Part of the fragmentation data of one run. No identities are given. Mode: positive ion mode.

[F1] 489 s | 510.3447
VERY STRONG [above 50% of base peak]: 510.3441 122.0956
STRONG [20-50%]: 508.4659 500.3083 496.0081 485.3259 484.3885 472.2349 462.2709 385.9183 349.2987 344.2210 333.1744 328.8327 313.1403 307.1640 303.1448 262.1317 251.1416 243.1194 235.1297 219.9845 202.9973 199.0915 183.0015 172.1139 164.9817 153.9448

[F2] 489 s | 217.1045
VERY STRONG [above 50% of base peak]: 143.0728
STRONG [20-50%]: 203.0739 201.0820 177.1392 175.0237 174.1296 156.0732 147.0980 136.9732 135.0721 115.0791

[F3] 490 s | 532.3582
VERY STRONG [above 50% of base peak]: 529.4097 391.2227 376.8928 353.1597 351.9190 343.9003 324.2255 285.8366 265.1501 261.1690 212.1819 208.0620 203.0228 190.8930 187.0843 171.0077 128.9800 104.8811
STRONG [20-50%]: 530.3949 460.2405 453.9512 423.2604 419.2529 405.1266 347.2599 331.1973 323.1441 216.8020

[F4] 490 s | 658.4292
VERY STRONG [above 50% of base peak]: 658.4285 598.4086
STRONG [20-50%]: 656.8821 655.4912 655.3323 628.4102 627.3544 599.4082 599.2997 488.8400 486.2844 466.4312 428.6827 426.2595 352.7596 314.1428 297.0009 294.7653 293.1547 292.1487 290.2143 274.1499 246.1483 229.9126 201.1554 201.1215 176.1393 146.0690

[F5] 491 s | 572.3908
VERY STRONG [above 50% of base peak]: 572.3935 460.2662
STRONG [20-50%]: 513.3682 512.3693 461.2790 400.2468 317.1709 266.1375 248.1302 202.1213 175.1075 174.1262
MEDIUM [5-20%]: 570.3339 569.3090 541.6223 460.1939 405.9727 401.2521 351.1393 288.1197 267.1528 230.1172 219.0882 203.1364 185.0076 160.9875 131.1638 128.9756

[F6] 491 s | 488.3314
VERY STRONG [above 50% of base peak]: 486.3699 485.8262 485.4052 474.1749 422.2049 419.0047 403.2782 383.1466 377.1790 329.2301 309.2503 300.9209 283.8415 279.1423 228.0695 220.9304 219.1059 219.0146 213.1395 204.0224 191.0555 182.9640 177.1102 162.8998 162.0778 142.0914 134.9982 115.0217

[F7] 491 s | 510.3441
VERY STRONG [above 50% of base peak]: 499.7835 419.2206 393.2136 313.1324 303.1277 288.9275 264.9332 248.0602 240.1803 220.9460 217.0983 203.0655 172.9707
STRONG [20-50%]: 508.3362 507.2777 473.1093 464.3920 463.2732 426.7977 373.1389 371.0350 351.9604 221.0635 185.1566 184.8940 182.9963 130.1514 112.0820

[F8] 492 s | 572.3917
VERY STRONG [above 50% of base peak]: 572.3926 248.1282
STRONG [20-50%]: 460.2647 400.2480 348.1388 288.1222 266.1406 249.1331 202.1245
MEDIUM [5-20%]: 569.3140 535.3455 522.9565 513.3712 512.3701 461.2791 461.1079 401.2450 350.7142 350.1553 345.7965 317.1680 230.1162 223.9731 220.1335 177.1299 175.1115 121.0651 105.0688

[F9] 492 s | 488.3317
VERY STRONG [above 50% of base peak]: 488.3337 486.3625 486.2560 374.2309 122.0965
STRONG [20-50%]: 483.1931 456.9375 452.6589 449.2692 437.1973 421.2320 419.1960 379.1796 361.1717 325.2191 308.9003 307.1258 248.1384 235.0535 199.0916 187.0778 167.0761 158.9634 138.9041 133.0832 129.9879 107.9713

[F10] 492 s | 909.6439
VERY STRONG [above 50% of base peak]: 909.6481
MEDIUM [5-20%]: 720.5100 709.3981 507.1296 451.2076 389.8619 371.1653 355.0663 265.9610
WEAK [below 5%]: 876.7786 839.1068 594.2773 593.2443 577.3881 547.8142 539.3594 534.3420 445.8417 430.9166 430.0950 374.3586 318.9006 276.9062 272.9460 243.9394 239.9674 158.9609 133.0855

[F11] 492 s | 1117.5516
VERY STRONG [above 50% of base peak]: 473.1026 471.1072 172.1154
STRONG [20-50%]: 474.1098 472.1072
MEDIUM [5-20%]: 1115.7782 1113.7623 1073.1272 476.0933 475.1060 471.2451 466.2449 313.1052 288.0370 287.0387 286.0315 268.0320 208.0784 173.1165 128.1415 116.0525
WEAK [below 5%]: 696.5118 681.0400 329.2263 321.3649 277.9671 168.9656 110.8505

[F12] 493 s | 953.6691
VERY STRONG [above 50% of base peak]: 953.6663
STRONG [20-50%]: 951.0174 933.9578 749.4847 573.1967 524.9019 483.2237 465.2371 463.8044 446.7205 439.8857 431.1672 419.2572 408.7483 371.1729 353.2122 335.2485 308.1801 283.1511 272.1180 271.1897 257.1033 230.9823 226.9518 158.9627
MEDIUM [5-20%]: 907.4583 631.4349 329.2299

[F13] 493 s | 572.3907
VERY STRONG [above 50% of base peak]: 572.3927 248.1272 202.1235
STRONG [20-50%]: 570.3655 569.9798 569.4244 513.3782 512.3716 428.3164 427.3201 400.2471 348.1530 335.8976 334.1235 332.2453 317.1674 300.3308 288.1175 266.1430 220.1346 219.0794 183.1309 174.0930 149.0640 147.1176 135.0005 130.9907 101.0561

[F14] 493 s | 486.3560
VERY STRONG [above 50% of base peak]: 486.3556
STRONG [20-50%]: 483.9154 374.2323
MEDIUM [5-20%]: 483.3289 483.2895 456.2274 381.2837 377.1984 376.2442 375.2310 370.3300 367.2035 345.1604 323.2338 301.1385 270.1321 265.9699 263.1046 262.1035 248.1166 244.0950 244.0735 243.1196 218.1083 115.0813 105.9480 96.0808

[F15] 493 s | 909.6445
VERY STRONG [above 50% of base peak]: 909.6477
MEDIUM [5-20%]: 907.5812 802.9885 714.0126 708.4234 696.1077 660.1003 607.4697 488.8360 429.0841 403.8140 401.9284 373.2259 362.9247 355.0637 352.1807 327.6898 301.1972 265.9667 253.3039 243.9497 236.9892 226.9525 221.0777 192.9889 191.0280 158.9690 152.0491

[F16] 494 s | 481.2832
VERY STRONG [above 50% of base peak]: 413.2475 342.2711 323.2338 291.2021 243.9458 209.9238 176.0312 176.0100 172.1237 145.0941 107.9672
STRONG [20-50%]: 479.3640 479.2115 463.2646 419.2289 414.2799 414.2516 394.4064 376.7965 374.7747 217.0807 212.1212 184.8913 171.0027 158.0739 128.9530 95.0030
MEDIUM [5-20%]: 479.2725

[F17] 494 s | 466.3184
VERY STRONG [above 50% of base peak]: 463.3167 455.6664 449.1935 357.1354 345.0421 271.1505 265.9644 222.1302 208.0277 199.0945 194.0244 193.0470 156.9748 148.1151 143.1060 137.1271 116.0527
STRONG [20-50%]: 466.3155 464.2831 424.1580 399.1003 331.2121 223.0953 152.1399 149.0939
MEDIUM [5-20%]: 272.2889

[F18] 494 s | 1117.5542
VERY STRONG [above 50% of base peak]: 473.1045 471.1057
STRONG [20-50%]: 472.1083 172.1160
MEDIUM [5-20%]: 1115.7581 475.1041 474.1031 395.1606 288.0308 268.0273 116.0517
WEAK [below 5%]: 1115.8181 473.1780 443.0013 378.1297 377.1211 289.1035 286.0382 118.1419 117.9148

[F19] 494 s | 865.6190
VERY STRONG [above 50% of base peak]: 865.6199
MEDIUM [5-20%]: 216.9238
WEAK [below 5%]: 863.5148 862.5925 862.3704 830.5409 821.5371 795.4431 794.4499 679.5712 475.2895 453.1929 391.8453 320.8666 304.8594 301.2179 281.1034 277.9572 263.1447 236.9315 227.1327 200.1012 173.1148 172.1080 158.9594 122.0966 117.0842 107.9652

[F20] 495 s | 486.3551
VERY STRONG [above 50% of base peak]: 486.3535 374.2318
STRONG [20-50%]: 262.1018
MEDIUM [5-20%]: 483.3685 447.0954 439.3061 420.2933 393.2138 377.2952 376.2225 358.7666 321.1298 273.8381 265.0584 262.2190 244.1013 243.1321 232.1243 227.1208 215.2081 203.0656 197.9728 197.9084 187.0927 183.0987 177.0888 129.9835 123.0773

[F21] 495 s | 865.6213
VERY STRONG [above 50% of base peak]: 865.6216
MEDIUM [5-20%]: 796.5441 226.9501
WEAK [below 5%]: 863.6122 863.4641 804.5294 793.9734 710.3692 695.5306 689.4288 601.4561 598.3118 541.8218 478.8980 447.7690 437.8597 358.1448 341.8585 326.9194 276.9363 255.9464 183.1553 175.9573 173.1437 171.0965 169.0537 129.9835 106.9584

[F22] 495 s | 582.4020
VERY STRONG [above 50% of base peak]: 582.4036
MEDIUM [5-20%]: 580.8372 580.4965 580.3717 580.0507 579.4750 579.4005 579.3726 551.8330 549.3484 547.6284 535.9955 526.9746 504.0957 467.2597 460.3777 449.1895 307.0179 284.1357 247.1958 243.1135 203.0316 199.1704 184.8832 175.9547 174.9423 158.9646 122.1032

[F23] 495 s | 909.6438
VERY STRONG [above 50% of base peak]: 909.6475
MEDIUM [5-20%]: 907.6361 907.5768 905.6770 761.9932 566.7396 566.4648 564.0846 553.4847 520.8336 470.3948 443.2823 389.1866 378.2624 355.0741 335.3108 332.8189 307.9847 295.1178 283.2585 226.9600 220.9187 215.0533 184.8829 158.9661 157.1195 140.0726 139.1084

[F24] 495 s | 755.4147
VERY STRONG [above 50% of base peak]: 712.3828 711.3804
STRONG [20-50%]: 713.3875 695.3528
MEDIUM [5-20%]: 710.3851 697.3513 696.3530 694.3587 655.3152
WEAK [below 5%]: 656.3148 489.1792

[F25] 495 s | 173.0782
VERY STRONG [above 50% of base peak]: 173.0756 160.1013 159.0916 145.0770 115.0492
STRONG [20-50%]: 158.0894 157.0848 156.0709 144.0818 143.0704 142.0701 128.0596 118.0511 117.0885

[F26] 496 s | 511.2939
VERY STRONG [above 50% of base peak]: 511.2911 509.3781 302.8195 248.1512 129.9881 126.9381 122.0966
STRONG [20-50%]: 509.5758 508.5654 445.2288 373.1469 342.2528 303.2041 293.1959 287.1508 268.2578 261.8936 259.1117 253.2660 236.1596 225.0827 191.0611 190.8713 182.0874 175.9494 158.9686 116.0549 107.9694

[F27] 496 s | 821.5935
VERY STRONG [above 50% of base peak]: 821.5907
WEAK [below 5%]: 786.5432 756.5253 748.5266 739.4443 700.0362 693.8309 672.9052 643.8384 621.9282 532.2007 488.7746 481.8774 478.4364 421.4897 419.2372 418.9397 344.9978 313.2781 273.1732 265.9645 260.9861 256.2362 243.9384 223.0776 220.9394 220.0970 158.9636

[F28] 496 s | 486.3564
VERY STRONG [above 50% of base peak]: 486.3538 484.4017 484.2703 483.3685 483.3291 470.1876 405.7082 374.2335 363.1947 345.1605 327.1353 301.2007 283.0642 277.1450 267.9547 180.8434 167.0155 153.0768 109.9430
STRONG [20-50%]: 418.3574 400.1270 375.2490 304.2169 250.2532 220.1236 219.1325 216.9195 174.0169

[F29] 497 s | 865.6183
VERY STRONG [above 50% of base peak]: 865.6229
MEDIUM [5-20%]: 862.5987 801.5231 709.3298 639.0496 614.4805 589.6677 546.1250 527.2076 506.7491 475.3287 455.3528 443.3250 443.1481 414.2274 372.7855 365.7824 339.1411 265.9515 247.1552 244.9043 242.9180 226.9398 216.9225 212.1474 147.0040 135.0028 106.9522

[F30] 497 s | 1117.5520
VERY STRONG [above 50% of base peak]: 473.1016 471.1060 172.1161
STRONG [20-50%]: 472.1119 116.0521
MEDIUM [5-20%]: 1115.7892 475.1034 474.1084 377.1156 288.0269 270.0325 269.7104 218.0768
WEAK [below 5%]: 1114.7081 777.4765 744.7167 687.4913 675.3339 468.2001 322.1506 312.0217 304.7552 287.1959 269.0277 175.1232 129.9903 117.0261

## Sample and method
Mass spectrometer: maXis
This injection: method: Bruker maXis qTOF, positive ESI, C18 reversed phase LC-MS/MS; run type: standard; material: natural product library compound MLS001162662
Study: NIH Natural Products Library
